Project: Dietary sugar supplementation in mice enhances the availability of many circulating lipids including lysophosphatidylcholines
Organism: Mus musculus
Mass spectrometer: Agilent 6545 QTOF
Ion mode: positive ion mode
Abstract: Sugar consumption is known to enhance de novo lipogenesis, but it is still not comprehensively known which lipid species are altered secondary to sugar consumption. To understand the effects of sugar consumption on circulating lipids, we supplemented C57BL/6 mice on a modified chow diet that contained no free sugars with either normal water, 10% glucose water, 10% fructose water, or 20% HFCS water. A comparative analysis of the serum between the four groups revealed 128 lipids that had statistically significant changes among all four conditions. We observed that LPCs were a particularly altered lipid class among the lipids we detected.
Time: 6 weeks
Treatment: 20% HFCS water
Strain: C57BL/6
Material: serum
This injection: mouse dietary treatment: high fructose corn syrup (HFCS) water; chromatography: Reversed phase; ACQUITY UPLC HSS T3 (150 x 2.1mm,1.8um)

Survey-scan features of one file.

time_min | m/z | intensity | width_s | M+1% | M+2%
7.37 | 908.6 | 3.3e2 | 9 | - | -
7.38 | 608.4 | 4.0e2 | 13 | - | -
7.38 | 672.5 | 3.8e2 | 12 | - | -
7.38 | 616.5 | 3.0e2 | 5 | - | -
7.40 | 820.5 | 3.1e2 | 7 | - | -
7.41 | 484.4 | 3.0e2 | 2 | - | -
7.43 | 628.5 | 4.5e2 | 9 | - | -
7.43 | 352.3 | 4.0e2 | 5 | - | -
7.44 | 710.4 | 1.4e3 | 7 | - | -
7.44 | 918.6 | 1.1e3 | 8 | 69 | -
7.44 | 697.3 | 6.4e2 | 9 | 40 | -
7.44 | 835.3 | 5.3e2 | 6 | - | -
7.44 | 892.6 | 4.3e2 | 9 | - | -
7.44 | 581.2 | 3.9e2 | 6 | - | -
7.45 | 848.5 | 4.8e2 | 141 | - | -
7.45 | 752.4 | 1.7e3 | 8 | 41 | -
7.45 | 696.4 | 5.5e2 | 7 | - | -
7.45 | 874.5 | 4.5e2 | 6 | 64 | -
7.45 | 888.5 | 3.9e2 | 5 | - | -
7.46 | 1360.7 | 7.6e2 | 5 | 75 | -
7.46 | 711.4 | 5.8e2 | 9 | - | -
7.46 | 741.4 | 5.7e2 | 8 | - | -
7.46 | 1290.6 | 5.2e2 | 4 | 78 | -
7.47 | 813.3 | 3.5e2 | 5 | - | -
7.50 | 748.8 | 6.2e2 | 5 | - | -
7.53 | 551.4 | 4.2e2 | 2 | - | -
7.54 | 504.3 | 9.7e2 | 6 | - | -
7.54 | 341.3 | 4.8e2 | 6 | - | -
7.54 | 473.4 | 3.2e2 | 4 | - | -
7.55 | 680.3 | 4.3e2 | 7 | - | -
7.55 | 420.3 | 3.5e2 | 4 | - | -
7.56 | 441.4 | 3.8e2 | 13 | - | -
7.57 | 622.4 | 6.1e2 | 10 | - | -
7.57 | 510.4 | 3.3e2 | 4 | - | -
7.57 | 702.3 | 3.1e2 | 4 | - | -
7.57 | 484.3 | 3.1e2 | 3 | - | -
7.57 | 572.4 | 3.0e2 | 10 | - | -
7.58 | 281.3 | 2.7e2 | 5 | - | -
7.58 | 484.4 | 2.5e2 | 3 | - | -
7.59 | 892.5 | 3.8e2 | 4 | - | -
7.59 | 528.4 | 3.4e2 | 10 | - | -
7.59 | 936.6 | 2.9e2 | 5 | - | -
7.60 | 283.3 | 1.7e3 | 73 | - | -
7.60 | 584.5 | 7.2e2 | 16 | - | -
7.60 | 628.5 | 6.0e2 | 7 | - | -
7.63 | 1166.7 | 3.3e2 | 10 | - | -
7.63 | 864.5 | 3.3e2 | 25 | - | -
7.63 | 1298.7 | 2.5e2 | 5 | - | -
7.65 | 430.4 | 1.1e3 | 7 | - | -
7.65 | 748.8 | 7.6e2 | 15 | - | -
7.66 | 434.8 | 3.6e2 | 24 | - | -
7.66 | 820.5 | 2.6e2 | 4 | - | -
7.68 | 1320.7 | 3.5e2 | 5 | - | -
7.68 | 236.9 | 3.1e2 | 5 | - | -
7.69 | 528.9 | 3.7e2 | 13 | - | -
7.69 | 1012.7 | 3.4e2 | 5 | - | -
7.70 | 892.5 | 3.0e2 | 4 | - | -
7.71 | 354.3 | 5.4e2 | 14 | - | -
7.71 | 257.3 | 4.9e2 | 20 | - | -
7.72 | 484.4 | 3.3e2 | 5 | - | -
7.72 | 214.9 | 2.7e2 | 7 | - | -
7.76 | 473.4 | 4.0e2 | 16 | - | -
7.76 | 587.4 | 3.2e2 | 5 | - | -
7.79 | 1166.7 | 3.2e2 | 2 | - | -
7.79 | 820.5 | 3.1e2 | 5 | - | -
7.79 | 892.5 | 2.7e2 | 3 | - | -
7.81 | 660.8 | 4.1e2 | 9 | - | -
7.81 | 770.5 | 4.0e2 | 7 | - | -
7.81 | 484.4 | 3.4e2 | 5 | - | -
7.82 | 1144.7 | 5.3e2 | 84 | - | -
7.83 | 756.4 | 5.9e2 | 7 | 60 | -
7.84 | 1012.7 | 3.0e2 | 9 | - | -
7.84 | 610.8 | 3.3e2 | 9 | - | -
7.85 | 540.4 | 7.0e2 | 17 | - | -
7.85 | 836.8 | 3.8e2 | 17 | - | -
7.85 | 864.5 | 3.0e2 | 5 | - | -
7.90 | 572.4 | 3.4e2 | 14 | - | -
7.90 | 284.3 | 2.6e2 | 13 | - | -
7.91 | 285.2 | 5.1e2 | 5 | - | -
7.92 | 678.5 | 3.6e2 | 4 | - | -
7.94 | 1100.8 | 2.6e2 | 2 | - | -
7.94 | 440.4 | 1.2e3 | 3 | - | -
7.95 | 716.4 | 4.2e2 | 24 | - | -
7.97 | 660.8 | 3.5e2 | 6 | - | -
7.98 | 484.4 | 3.1e2 | 11 | - | -
8.00 | 430.4 | 4.0e2 | 7 | - | -
8.00 | 257.3 | 3.2e2 | 7 | - | -
8.00 | 892.5 | 3.0e2 | 9 | - | -
8.01 | 283.3 | 1.6e3 | 7 | - | -
8.01 | 496.4 | 6.5e2 | 18 | - | -
8.02 | 748.8 | 8.0e2 | 22 | - | -
8.03 | 610.8 | 3.0e2 | 7 | - | -
8.07 | 616.5 | 3.4e2 | 8 | - | -
8.09 | 660.6 | 2.8e2 | 3 | - | -
8.09 | 376.3 | 1.5e3 | 8 | 29 | -
8.09 | 455.5 | 7.8e2 | 7 | 32 | -
8.10 | 398.4 | 3.9e2 | 5 | - | -
8.11 | 442.4 | 6.2e2 | 8 | - | -
8.11 | 228.2 | 3.4e2 | 9 | - | -
8.11 | 214.9 | 3.0e2 | 5 | - | -
8.12 | 337.3 | 4.2e2 | 5 | - | -
8.12 | 212.2 | 4.2e2 | 8 | - | -
8.12 | 528.4 | 3.4e2 | 7 | - | -
8.13 | 540.4 | 3.5e2 | 5 | - | -
8.13 | 908.6 | 2.9e2 | 10 | - | -
8.13 | 1100.8 | 2.4e2 | 7 | - | -
8.16 | 660.8 | 3.9e2 | 9 | - | -
8.16 | 892.5 | 3.5e2 | 9 | - | -
8.16 | 588.8 | 2.9e2 | 7 | - | -
8.17 | 452.4 | 5.7e2 | 16 | - | -
8.18 | 484.4 | 3.2e2 | 4 | - | -
8.18 | 408.4 | 2.7e2 | 6 | - | -
8.18 | 616.5 | 2.6e2 | 2 | - | -
8.19 | 748.8 | 9.2e2 | 4 | - | -
8.19 | 610.8 | 2.8e2 | 4 | - | -
8.20 | 257.3 | 4.1e2 | 37 | - | -
8.22 | 248.2 | 5.4e2 | 5 | - | -
8.23 | 434.8 | 4.2e2 | 6 | - | -
8.23 | 228.2 | 3.2e2 | 7 | - | -
8.23 | 626.4 | 2.8e2 | 4 | - | -
8.25 | 748.8 | 6.4e2 | 2 | - | -
8.26 | 336.3 | 1.4e3 | 6 | 26 | -
8.26 | 755.5 | 3.5e2 | 3 | - | -
8.26 | 236.9 | 3.0e2 | 7 | - | -
8.27 | 298.3 | 4.6e2 | 11 | - | -
8.27 | 412.9 | 4.3e2 | 26 | - | -
8.27 | 572.4 | 3.1e2 | 15 | - | -
8.28 | 214.9 | 3.4e2 | 6 | - | -
8.28 | 434.8 | 3.3e2 | 2 | - | -
8.29 | 632.8 | 3.4e2 | 8 | - | -
8.30 | 748.8 | 6.6e2 | 5 | - | -
8.30 | 892.5 | 3.6e2 | 17 | - | -
8.33 | 270.3 | 6.9e2 | 7 | - | -
8.33 | 484.4 | 3.5e2 | 9 | - | -
8.33 | 733.5 | 3.5e2 | 5 | - | -
8.34 | 610.8 | 3.5e2 | 12 | - | -
8.36 | 760.5 | 4.2e2 | 67 | - | -
8.36 | 370.4 | 3.5e2 | 12 | - | -
8.36 | 864.5 | 2.7e2 | 3 | - | -
8.37 | 473.4 | 4.5e2 | 18 | - | -
8.38 | 712.0 | 4.6e2 | 7 | - | -
8.38 | 440.4 | 3.0e2 | 5 | - | -
8.40 | 711.5 | 5.5e2 | 6 | - | -
8.43 | 748.8 | 8.2e2 | 6 | - | -
8.43 | 434.8 | 4.3e2 | 13 | - | -
8.43 | 572.4 | 3.4e2 | 4 | - | -
8.43 | 792.8 | 8.1e2 | 55 | - | -
8.43 | 214.9 | 2.7e2 | 6 | - | -
8.44 | 452.4 | 4.1e2 | 6 | - | -
8.45 | 588.8 | 2.6e2 | 4 | - | -
8.47 | 690.0 | 5.9e2 | 7 | - | -
8.47 | 564.6 | 3.3e2 | 10 | - | -
8.47 | 748.8 | 7.3e2 | 11 | - | -
8.47 | 1012.7 | 3.8e2 | 44 | - | -
8.49 | 689.5 | 8.3e2 | 7 | - | -
8.52 | 660.5 | 3.4e2 | 8 | - | -
8.52 | 412.9 | 4.5e2 | 13 | - | -
8.52 | 864.5 | 3.1e2 | 6 | - | -
8.53 | 563.6 | 9.0e2 | 16 | - | -
8.54 | 588.8 | 3.0e2 | 5 | - | -
8.55 | 667.5 | 8.3e2 | 7 | 30 | -
8.55 | 1166.7 | 3.6e2 | 54 | - | -
8.56 | 792.8 | 8.3e2 | 40 | - | -
8.56 | 668.0 | 7.1e2 | 6 | - | -
8.56 | 836.8 | 4.4e2 | 49 | - | -
8.57 | 632.8 | 3.1e2 | 11 | - | -
8.62 | 408.3 | 3.4e2 | 4 | - | -
8.64 | 645.5 | 8.2e2 | 8 | - | -
8.64 | 528.4 | 2.9e2 | 5 | - | -
8.65 | 1122.7 | 3.8e2 | 39 | - | -
8.65 | 892.5 | 3.3e2 | 15 | - | -
8.66 | 646.0 | 6.4e2 | 6 | - | -
8.67 | 214.9 | 3.3e2 | 5 | - | -
8.68 | 624.0 | 6.4e2 | 7 | - | -
8.72 | 623.5 | 1.0e3 | 8 | - | -
8.72 | 672.4 | 2.7e2 | 4 | - | -
8.74 | 490.4 | 2.8e2 | 6 | - | -
8.74 | 484.4 | 2.7e2 | 2 | - | -
8.75 | 434.8 | 3.5e2 | 8 | - | -
8.76 | 660.8 | 4.1e2 | 37 | - | -
8.77 | 412.9 | 4.2e2 | 5 | - | -
8.81 | 748.8 | 7.7e2 | 20 | - | -
8.81 | 572.4 | 4.1e2 | 18 | - | -
8.81 | 760.5 | 3.8e2 | 12 | - | -
8.81 | 601.4 | 1.1e3 | 7 | 32 | -
8.81 | 326.3 | 1.0e3 | 6 | - | -
8.81 | 601.9 | 8.8e2 | 5 | - | -
8.81 | 398.4 | 6.1e2 | 20 | - | -
8.81 | 588.8 | 3.4e2 | 6 | - | -
8.82 | 1012.7 | 3.2e2 | 4 | - | -
8.83 | 820.5 | 3.1e2 | 4 | - | -
8.84 | 484.4 | 3.1e2 | 5 | - | -
8.85 | 528.4 | 3.1e2 | 5 | - | -
8.86 | 370.4 | 3.4e2 | 6 | - | -
8.87 | 579.9 | 6.4e2 | 7 | - | -
8.88 | 434.8 | 3.4e2 | 16 | - | -
8.89 | 248.2 | 8.2e2 | 8 | - | -
8.89 | 1012.7 | 3.4e2 | 8 | - | -
8.91 | 579.4 | 8.5e2 | 8 | - | -
8.91 | 412.9 | 3.5e2 | 9 | - | -
8.91 | 409.3 | 4.6e2 | 8 | - | -
8.91 | 257.3 | 4.3e2 | 21 | - | -
8.91 | 175.1 | 4.2e2 | 3 | - | -
8.91 | 488.5 | 3.8e2 | 4 | - | -
8.91 | 632.8 | 2.7e2 | 5 | - | -
8.93 | 228.2 | 1.6e3 | 6 | - | -
8.93 | 250.2 | 4.8e2 | 5 | - | -
8.94 | 487.4 | 9.1e2 | 6 | - | -
8.94 | 424.3 | 6.2e2 | 8 | - | -
8.94 | 193.2 | 6.2e2 | 5 | - | -
8.94 | 211.2 | 5.4e2 | 6 | - | -
8.95 | 458.4 | 5.0e2 | 6 | - | -
8.95 | 266.2 | 4.0e2 | 4 | - | -
8.95 | 226.2 | 3.8e2 | 5 | - | -
8.96 | 892.5 | 2.8e2 | 3 | - | -
8.96 | 858.7 | 2.5e2 | 7 | - | -
8.97 | 616.5 | 3.1e2 | 3 | - | -
8.99 | 557.4 | 9.5e2 | 6 | - | -
9.00 | 836.8 | 3.7e2 | 20 | - | -
9.00 | 1166.7 | 3.3e2 | 7 | - | -
9.01 | 557.9 | 6.7e2 | 7 | - | -
9.01 | 214.9 | 3.3e2 | 11 | - | -
9.02 | 597.4 | 5.4e2 | 5 | - | -
9.05 | 219.2 | 3.4e2 | 2 | - | -
9.07 | 660.8 | 3.9e2 | 13 | - | -
9.07 | 572.4 | 3.1e2 | 4 | - | -
9.08 | 535.4 | 6.0e2 | 8 | - | -
9.08 | 484.4 | 4.5e2 | 4 | - | -
9.08 | 610.8 | 3.6e2 | 10 | - | -
9.08 | 1012.7 | 3.2e2 | 24 | - | -
9.08 | 456.8 | 3.1e2 | 11 | - | -
9.09 | 535.9 | 5.2e2 | 8 | - | -
9.11 | 529.4 | 4.0e2 | 6 | - | -
9.11 | 574.4 | 6.7e2 | 6 | - | -
9.12 | 616.5 | 3.5e2 | 9 | - | -
9.13 | 1166.7 | 3.6e2 | 12 | - | -
9.14 | 660.7 | 3.8e2 | 5 | - | -
9.14 | 1144.7 | 3.2e2 | 12 | - | -
9.16 | 760.5 | 4.3e2 | 41 | - | -
9.16 | 716.4 | 4.0e2 | 21 | - | -
9.18 | 748.8 | 6.5e2 | 2 | - | -
9.18 | 1008.7 | 3.1e2 | 3 | - | -
9.19 | 513.9 | 5.2e2 | 7 | - | -
9.19 | 726.8 | 3.5e2 | 18 | - | -
9.19 | 528.4 | 3.4e2 | 16 | - | -
9.19 | 572.4 | 3.2e2 | 4 | - | -
9.19 | 892.5 | 3.2e2 | 5 | - | -
9.20 | 513.4 | 6.4e2 | 8 | - | -
9.20 | 1122.7 | 3.2e2 | 10 | - | -
9.20 | 792.8 | 6.9e2 | 8 | - | -
9.22 | 748.8 | 6.0e2 | 8 | - | -
9.25 | 660.8 | 4.1e2 | 8 | - | -
9.28 | 964.7 | 3.9e2 | 5 | - | -
9.28 | 434.8 | 3.0e2 | 3 | - | -
9.29 | 678.5 | 6.6e2 | 13 | - | -
9.29 | 491.4 | 5.0e2 | 5 | - | -
9.30 | 610.8 | 2.9e2 | 9 | - | -
9.31 | 792.8 | 7.2e2 | 8 | - | -
9.31 | 660.8 | 4.1e2 | 5 | - | -
9.31 | 257.3 | 3.5e2 | 5 | - | -
9.32 | 616.5 | 2.8e2 | 3 | - | -
9.35 | 748.8 | 5.6e2 | 3 | - | -
9.40 | 920.7 | 4.7e2 | 5 | - | -
9.40 | 672.4 | 2.8e2 | 6 | - | -
9.40 | 469.4 | 3.8e2 | 6 | - | -
9.40 | 616.5 | 3.7e2 | 4 | - | -
9.43 | 257.3 | 3.0e2 | 6 | - | -
9.44 | 434.8 | 3.3e2 | 6 | - | -
9.44 | 1166.7 | 2.6e2 | 4 | - | -
9.45 | 193.2 | 6.0e2 | 7 | - | -
9.45 | 1122.7 | 2.9e2 | 4 | - | -
9.45 | 181.2 | 3.9e2 | 6 | - | -
9.45 | 1144.7 | 3.6e2 | 8 | - | -
9.45 | 572.4 | 2.8e2 | 13 | - | -
9.46 | 424.3 | 7.8e2 | 7 | - | -
9.46 | 211.2 | 5.7e2 | 6 | - | -
9.46 | 244.2 | 5.3e2 | 6 | - | -
9.46 | 748.8 | 5.2e2 | 5 | - | -
9.47 | 487.4 | 1.3e3 | 7 | - | -
9.47 | 430.4 | 1.2e3 | 7 | 30 | -
9.47 | 175.1 | 5.8e2 | 5 | - | -
9.47 | 266.2 | 3.8e2 | 3 | - | -
9.48 | 430.4 | 1.2e3 | 7 | 30 | -
9.48 | 250.2 | 8.6e2 | 8 | - | -
9.48 | 221.2 | 6.5e2 | 7 | - | -
9.49 | 198.2 | 5.4e2 | 7 | - | -
9.49 | 209.2 | 3.6e2 | 5 | - | -
9.49 | 726.8 | 3.4e2 | 9 | - | -
9.49 | 226.2 | 4.7e2 | 7 | - | -
9.49 | 554.3 | 4.4e2 | 5 | - | -
9.49 | 484.4 | 2.9e2 | 7 | - | -
9.51 | 540.3 | 8.6e2 | 7 | - | -
9.51 | 488.5 | 4.5e2 | 7 | - | -
9.51 | 660.5 | 3.1e2 | 4 | - | -
9.52 | 453.2 | 5.7e2 | 6 | - | -
9.52 | 876.7 | 4.3e2 | 7 | - | -
9.53 | 334.3 | 6.1e2 | 6 | - | -
9.58 | 724.4 | 7.6e2 | 6 | - | -
9.59 | 738.5 | 3.7e2 | 4 | - | -
9.59 | 1034.7 | 3.0e2 | 4 | - | -
9.59 | 832.6 | 4.9e2 | 5 | - | -
9.60 | 1012.7 | 4.0e2 | 10 | - | -
9.60 | 632.8 | 3.4e2 | 10 | - | -
9.60 | 716.4 | 3.2e2 | 6 | - | -
9.60 | 682.8 | 2.7e2 | 2 | - | -
9.60 | 1188.7 | 2.5e2 | 3 | - | -
9.61 | 726.8 | 2.6e2 | 7 | - | -
9.62 | 792.8 | 6.3e2 | 15 | - | -
9.62 | 456.8 | 3.6e2 | 17 | - | -
9.64 | 924.8 | 3.1e2 | 13 | - | -
9.64 | 748.8 | 5.8e2 | 11 | - | -
9.65 | 660.5 | 3.3e2 | 16 | - | -
9.65 | 682.0 | 3.0e2 | 5 | - | -
9.65 | 440.4 | 2.4e2 | 4 | - | -
9.66 | 858.7 | 2.9e2 | 7 | - | -
9.68 | 262.3 | 5.1e2 | 6 | - | -
9.68 | 484.4 | 4.2e2 | 8 | - | -
9.69 | 748.8 | 5.9e2 | 4 | - | -
9.69 | 502.5 | 4.3e2 | 10 | - | -
9.69 | 572.4 | 3.1e2 | 6 | - | -
9.69 | 616.5 | 3.0e2 | 7 | - | -
9.70 | 563.6 | 3.4e2 | 9 | - | -
9.74 | 448.4 | 4.1e2 | 4 | - | -
9.74 | 412.9 | 3.7e2 | 18 | - | -
9.75 | 788.6 | 4.6e2 | 5 | - | -
9.75 | 334.3 | 3.6e2 | 6 | - | -
9.77 | 540.3 | 5.7e2 | 7 | - | -
9.77 | 453.3 | 3.8e2 | 6 | - | -
9.77 | 1034.7 | 2.9e2 | 3 | - | -
9.78 | 484.4 | 3.4e2 | 5 | - | -
9.78 | 572.4 | 2.6e2 | 3 | - | -
9.79 | 214.9 | 3.3e2 | 3 | - | -
9.79 | 858.7 | 2.8e2 | 2 | - | -
9.81 | 725.4 | 8.0e2 | 5 | - | -
9.81 | 748.8 | 5.3e2 | 6 | - | -
9.82 | 738.4 | 1.1e3 | 5 | 49 | -
9.82 | 637.3 | 5.4e2 | 7 | - | -
9.83 | 654.3 | 1.5e3 | 6 | 39 | -
9.83 | 659.4 | 5.1e2 | 13 | - | -
9.83 | 682.8 | 3.1e2 | 5 | - | -
9.83 | 892.5 | 2.9e2 | 7 | - | -
9.83 | 724.4 | 1.7e3 | 6 | - | -
9.84 | 703.5 | 4.5e2 | 34 | - | -
9.84 | 716.4 | 3.3e2 | 10 | - | -
9.84 | 632.8 | 3.0e2 | 10 | - | -
9.84 | 408.3 | 2.9e2 | 9 | - | -
9.85 | 792.8 | 7.7e2 | 11 | - | -
9.85 | 1144.7 | 3.0e2 | 25 | - | -
9.86 | 681.5 | 4.2e2 | 8 | - | -
9.88 | 748.8 | 5.3e2 | 4 | - | -
9.89 | 744.6 | 4.7e2 | 8 | - | -
9.90 | 440.4 | 3.0e2 | 3 | - | -
9.91 | 610.8 | 3.3e2 | 6 | - | -
9.91 | 660.0 | 3.1e2 | 4 | - | -
9.93 | 682.0 | 3.1e2 | 3 | - | -
9.96 | 563.6 | 3.9e2 | 6 | - | -
9.97 | 792.8 | 5.7e2 | 2 | - | -
9.97 | 257.3 | 4.1e2 | 5 | - | -
9.98 | 1122.7 | 2.6e2 | 8 | - | -
9.99 | 748.8 | 6.1e2 | 5 | - | -
9.99 | 804.5 | 4.3e2 | 59 | - | -
9.99 | 700.5 | 3.9e2 | 4 | - | -
10.01 | 726.8 | 3.0e2 | 5 | - | -
10.03 | 700.6 | 4.0e2 | 3 | - | -
10.03 | 892.5 | 3.7e2 | 24 | - | -
10.05 | 660.0 | 4.5e2 | 6 | - | -
10.06 | 748.8 | 5.2e2 | 5 | - | -
10.06 | 616.0 | 3.9e2 | 4 | - | -
10.08 | 792.8 | 7.5e2 | 2 | - | -
10.10 | 528.4 | 3.5e2 | 13 | - | -
10.12 | 496.4 | 2.8e2 | 3 | - | -
10.13 | 571.4 | 3.3e2 | 4 | - | -
10.14 | 638.0 | 3.5e2 | 17 | - | -
10.14 | 660.0 | 3.3e2 | 4 | - | -
10.15 | 656.5 | 3.7e2 | 3 | - | -
10.15 | 632.8 | 3.4e2 | 11 | - | -
10.16 | 563.6 | 5.7e2 | 5 | - | -
10.17 | 431.3 | 9.6e2 | 5 | - | -
10.17 | 453.3 | 4.6e2 | 2 | - | -
10.17 | 791.6 | 4.0e2 | 10 | - | -
10.17 | 458.4 | 7.1e2 | 7 | - | -
10.17 | 409.3 | 5.8e2 | 6 | - | -
10.19 | 263.2 | 4.9e2 | 4 | - | -
10.20 | 430.4 | 9.7e2 | 12 | - | -
10.20 | 968.8 | 6.6e2 | 37 | - | -
10.21 | 792.8 | 8.4e2 | 8 | - | -
10.21 | 748.8 | 7.1e2 | 4 | - | -
10.21 | 814.8 | 6.4e2 | 48 | - | -
10.21 | 434.8 | 5.0e2 | 42 | - | -
10.21 | 257.3 | 4.9e2 | 7 | - | -
10.21 | 1166.7 | 4.2e2 | 14 | - | -
10.21 | 281.3 | 4.0e2 | 11 | - | -
10.21 | 726.8 | 3.6e2 | 11 | - | -
10.22 | 412.9 | 5.3e2 | 17 | - | -
10.22 | 770.1 | 4.6e2 | 7 | - | -
10.22 | 1034.7 | 3.0e2 | 3 | - | -
10.22 | 616.8 | 1.3e3 | 37 | - | -
10.22 | 769.5 | 6.4e2 | 8 | - | -
10.22 | 990.7 | 5.4e2 | 24 | - | -
10.22 | 456.8 | 4.3e2 | 26 | - | -
